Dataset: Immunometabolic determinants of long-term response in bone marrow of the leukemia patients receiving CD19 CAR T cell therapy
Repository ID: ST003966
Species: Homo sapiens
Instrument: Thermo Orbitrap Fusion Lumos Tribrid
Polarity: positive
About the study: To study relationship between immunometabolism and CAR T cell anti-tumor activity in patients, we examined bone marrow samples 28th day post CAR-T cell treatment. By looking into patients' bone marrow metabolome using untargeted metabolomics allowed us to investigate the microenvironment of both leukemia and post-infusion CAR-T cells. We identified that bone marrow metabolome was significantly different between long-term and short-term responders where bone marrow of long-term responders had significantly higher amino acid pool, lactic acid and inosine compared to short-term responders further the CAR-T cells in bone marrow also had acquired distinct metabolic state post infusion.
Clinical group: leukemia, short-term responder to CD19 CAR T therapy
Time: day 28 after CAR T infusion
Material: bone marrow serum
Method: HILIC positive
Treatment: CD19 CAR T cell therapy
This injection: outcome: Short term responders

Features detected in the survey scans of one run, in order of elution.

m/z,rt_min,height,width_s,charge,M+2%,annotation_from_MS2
184.061,1.42,5.5e6,2,1,-,
100.076,1.42,2.8e6,9,-,-,
392.228,1.42,2.6e6,4,1,-,C18H34NO8+
83.060,1.42,2.3e6,3,-,-,C4H7N2+
329.232,1.43,3.5e6,2,1,-,C18H33O5+
372.259,1.43,2.7e6,2,-,-,C16H38NO8+
285.123,1.43,2.2e6,3,1,-,
130.065,1.43,1.8e6,22,1,-,
175.087,1.44,6.5e6,3,1,5,C10H11N2O+
126.091,1.46,4.3e7,2,1,-,C7H12NO+
171.113,1.46,1.0e7,2,1,-,Levetiracetam; C8H14N2O2 [M+H]+
154.086,1.46,9.3e6,2,1,-,C8H12NO2+
219.077,1.46,2.3e6,3,-,-,
122.096,1.48,4.7e6,14,-,-,C8H12N+
124.087,1.48,1.9e6,3,-,-,
100.076,1.49,9.3e6,3,1,-,
125.107,1.51,6.0e6,3,1,-,C7H13N2+
226.180,1.51,2.2e6,7,1,-,
124.087,1.51,2.1e6,5,-,-,
83.060,1.52,2.2e6,6,1,-,
195.123,1.53,5.5e6,6,1,3,
74.096,1.53,1.8e6,4,-,-,
123.055,1.55,2.2e6,3,-,-,Nicotinamide; C6H6N2O [M+H]+
239.149,1.58,3.1e6,5,1,-,
218.092,1.59,6.6e6,11,-,-,C11H12N3O2+
145.076,1.59,3.4e6,5,1,-,
123.055,1.60,4.3e6,3,1,-,Nicotinamide; C6H6N2O [M+H]+
83.060,1.63,2.4e6,5,-,-,
125.107,1.64,4.3e6,8,1,-,C7H13N2+
83.060,1.66,2.5e6,18,-,-,
74.096,1.66,2.2e6,8,-,-,
185.129,1.68,1.1e7,6,1,-,C9H17N2O2+
124.087,1.69,2.0e6,5,-,-,
207.149,1.77,1.2e7,14,1,-,C12H19N2O+
269.099,1.78,3.1e6,40,1,7,
210.993,1.79,3.5e6,82,-,-,
122.096,1.80,4.6e6,2,-,-,C8H12N+
122.096,1.83,4.6e6,2,-,-,C8H12N+
252.020,1.86,6.8e6,83,-,-,
74.096,1.88,2.2e6,10,-,-,
122.096,1.89,5.2e6,7,-,-,C8H12N+
124.087,1.95,1.9e6,7,-,-,
221.092,1.97,4.7e6,29,1,-,C11H13N2O3+
153.066,1.98,2.0e7,14,-,-,C7H8N2O2 [M+H]+
177.066,2.00,3.1e6,10,-,-,
154.050,2.03,5.5e6,9,1,-,C7H8NO3+
409.179,2.03,3.8e6,7,1,5,
122.096,2.04,5.8e6,32,-,-,C8H12N+
179.118,2.06,1.8e6,13,1,-,C10H15N2O+
251.176,2.16,5.1e6,11,-,-,Lidocaine-N-Oxide; C14H22N2O2 [M+H]+
74.096,2.17,2.0e6,13,-,-,
74.096,2.21,2.2e6,3,-,-,
83.060,2.24,2.0e6,11,-,-,
74.096,2.25,2.2e6,2,-,-,
145.076,2.36,3.8e6,29,-,-,
290.031,2.37,3.1e6,14,-,-,
74.096,2.39,2.1e6,4,-,-,
218.092,2.43,1.2e7,29,1,-,C11H12N3O2+
74.096,2.48,2.2e6,4,-,-,
83.060,2.49,2.1e6,8,-,-,
74.096,2.51,2.6e6,7,-,-,
83.060,2.54,2.3e6,10,-,-,
336.063,2.58,3.2e6,14,-,-,C16H15ClNO5+
269.099,2.59,3.4e6,22,1,4,C17H17OS+
125.107,2.60,3.1e6,77,-,-,C7H13N2+
74.096,2.66,2.9e6,9,-,-,
122.096,2.75,5.2e6,6,-,-,C8H12N+
83.060,2.75,2.0e6,4,-,-,
794.605,2.81,2.2e6,15,-,-,PC O-38:5; C46H84NO7P [M+H]+
83.060,2.81,1.9e6,7,-,-,
102.128,2.88,1.9e6,8,1,-,
122.096,2.92,4.8e6,5,-,-,C8H12N+
768.589,2.94,2.0e6,18,1,28,PC O-36:4; C44H82NO7P [M+H]+
83.060,2.97,2.0e6,6,-,-,
122.096,2.98,5.4e6,6,-,-,C8H12N+
782.569,3.00,2.7e7,16,1,-,
74.096,3.01,2.9e6,10,-,-,
780.553,3.04,2.0e6,16,-,-,C44H78NO8P [M+H]+
125.107,3.07,2.4e6,2,1,-,C7H13N2+
74.096,3.09,3.0e6,2,-,-,
784.584,3.10,1.6e7,18,1,-,
786.599,3.10,1.5e7,18,1,17,PC 36:2; C44H84NO8P [M+H]+
125.107,3.11,2.7e6,3,-,-,C7H13N2+
83.060,3.11,2.1e6,11,-,-,
122.096,3.21,6.0e6,13,-,-,C8H12N+
74.096,3.21,3.2e6,7,-,-,
125.107,3.21,2.7e6,9,-,-,C7H13N2+
83.060,3.21,1.9e6,5,-,-,
102.128,3.22,2.3e6,22,-,-,C6H16N+
761.587,3.23,6.9e6,18,-,-,
762.591,3.26,1.9e6,18,1,-,
758.569,3.27,5.5e7,17,1,-,PC 34:2; C42H80NO8P [M+H]+
756.554,3.28,2.8e6,19,1,-,PC 34:3; C42H78NO8P [M+H]+
74.096,3.31,3.7e6,4,-,-,
83.060,3.31,2.3e6,9,-,-,
74.096,3.40,3.5e6,5,-,-,
732.553,3.40,2.2e6,18,1,28,
83.060,3.45,2.1e6,2,-,-,
74.096,3.52,3.6e6,7,-,-,
124.087,3.52,1.8e6,11,-,-,
122.096,3.56,5.1e6,2,-,-,C8H12N+
151.061,3.56,2.3e6,17,-,-,C6H7N4O+
83.060,3.58,2.3e6,19,-,-,
203.048,3.58,2.0e6,16,1,-,C7H11N2O3S+
74.096,3.60,3.7e6,6,-,-,
102.128,3.68,2.6e6,36,-,-,C6H16N+
122.096,3.69,5.0e6,7,-,-,C8H12N+
122.096,3.74,5.2e6,14,-,-,C8H12N+
74.096,3.76,4.0e6,9,-,-,
83.060,3.82,2.1e6,4,1,-,
257.113,3.85,2.1e6,17,-,-,
114.066,3.88,6.2e7,3,-,-,C4H8N3O+
83.060,3.88,2.1e6,9,-,-,
124.087,3.92,2.0e6,43,-,-,C6H10N3+
102.128,3.95,2.4e6,9,-,-,C6H16N+
114.061,4.05,3.9e6,4,-,-,
114.059,4.07,2.1e6,10,-,-,
102.128,4.08,2.2e6,2,-,-,C6H16N+
114.069,4.09,1.6e7,17,-,-,
114.061,4.09,3.9e6,9,-,-,
114.061,4.12,5.1e6,2,-,-,
102.128,4.12,2.3e6,15,-,-,C6H16N+
114.061,4.16,5.6e6,3,-,-,
74.096,4.21,3.6e6,9,1,-,
114.066,4.22,1.1e9,15,-,-,C4H8N3O+
227.125,4.24,9.9e7,22,1,-,C8H15N6O2+
114.075,4.25,2.1e6,6,-,-,
114.071,4.27,1.2e7,9,1,7,
114.061,4.27,7.4e6,7,-,-,
114.074,4.27,4.9e6,5,-,-,
114.076,4.27,2.8e6,6,-,-,
136.048,4.30,5.5e6,24,-,-,
114.066,4.31,1.2e9,8,1,-,C4H8N3O+
115.069,4.31,5.3e7,22,1,-,
115.063,4.31,1.3e7,22,-,-,
228.122,4.31,1.9e6,19,-,-,
74.096,4.35,3.8e6,6,-,-,
202.180,4.39,5.6e6,14,1,-,4-Hydroxy-1-(2-hydroxyethyl)-2;2;6;6-tetramethylpiperidine; C11H23NO2 [M+H]+
74.096,4.40,4.9e6,5,-,-,
137.046,4.48,4.8e7,11,1,-,
122.096,4.48,4.3e6,3,-,-,C8H12N+
269.099,4.51,2.2e6,18,1,-,
532.251,4.53,1.9e6,49,1,-,
265.163,4.54,7.8e6,44,-,-,
114.066,4.56,4.5e7,8,-,-,C4H8N3O+
122.096,4.57,4.5e6,9,-,-,C8H12N+
252.020,4.57,4.4e6,40,1,-,
125.071,4.58,1.9e6,6,-,-,
137.046,4.63,3.5e6,5,-,-,
234.043,4.66,5.7e6,19,-,-,C8H12NO5S+
122.096,4.66,4.0e6,8,-,-,C8H12N+
210.993,4.67,2.3e6,38,-,-,
125.107,4.69,3.1e6,100,-,-,C7H13N2+
125.071,4.81,2.1e6,5,-,-,
83.060,4.85,2.4e6,43,1,-,
111.055,4.86,1.9e6,8,-,-,
114.066,4.97,5.8e6,11,-,-,
111.055,5.00,2.6e6,9,-,-,C5H7N2O+
125.107,5.00,2.5e6,4,-,-,C7H13N2+
124.087,5.02,4.3e6,58,1,-,C6H10N3+
125.107,5.05,2.4e6,7,-,-,C7H13N2+
464.283,5.05,2.0e6,16,1,-,
524.371,5.10,2.4e7,43,1,6,LPC 18:0; C26H54NO7P [M+H]+
74.096,5.11,1.1e7,44,-,-,
426.358,5.12,9.6e6,5,1,-,C25H48NO4+
166.072,5.15,2.2e6,10,-,-,
424.342,5.16,4.8e6,4,1,-,C25H46NO4+
400.342,5.18,8.3e6,3,1,4,C23H46NO4+
125.107,5.18,1.9e6,16,-,-,C7H13N2+
398.327,5.20,2.8e6,4,1,-,CAR 16:1; C23H43NO4 [M+H]+
510.355,5.20,2.6e6,34,-,-,
111.055,5.23,4.2e6,12,-,-,C5H7N2O+
370.295,5.26,9.1e6,4,1,-,CAR 14:1; C21H39NO4 [M+H]+
247.167,5.26,5.6e6,23,1,-,
372.311,5.26,2.3e6,4,1,-,
729.590,5.27,3.8e6,5,1,-,SM 36:2;O2; C41H81N2O6P [M+H]+
313.155,5.27,4.5e6,8,1,-,C18H20N2O3 [M+H]+
74.096,5.27,4.2e6,4,-,-,
316.248,5.27,4.1e6,7,1,-,CAR 10:0; C17H33NO4 [M+H]+
703.574,5.28,2.1e7,3,1,9,
701.559,5.29,1.4e7,3,1,-,C39H78N2O6P+
368.279,5.29,6.2e6,4,1,-,C21H38NO4+
689.559,5.30,2.5e6,4,1,-,
675.543,5.31,6.7e6,3,1,11,C37H75N2O6P [M+H]+
114.066,5.31,1.8e6,3,-,-,
673.527,5.32,1.9e6,3,1,-,C37H73N2O6P [M+H]+
159.076,5.33,5.9e6,14,1,-,
344.279,5.33,5.5e6,3,1,-,
342.264,5.36,8.1e6,4,1,-,C19H36NO4+
111.055,5.37,5.4e6,11,1,-,C5H7N2O+
174.103,5.37,3.9e6,4,1,-,
480.345,5.39,1.0e7,4,1,-,C24H51NO6P+
184.073,5.42,8.6e6,5,1,-,C5H15NO4P+
570.355,5.43,3.0e6,5,1,-,
328.248,5.43,1.9e6,6,1,-,
316.248,5.44,1.1e7,4,1,-,CAR 10:0; C17H33NO4 [M+H]+
568.339,5.44,6.9e6,3,1,-,
524.370,5.45,2.0e8,3,1,5,LPC 18:0; C26H54NO7P [M+H]+
544.340,5.45,4.7e7,4,1,-,
546.355,5.46,2.1e7,4,1,-,
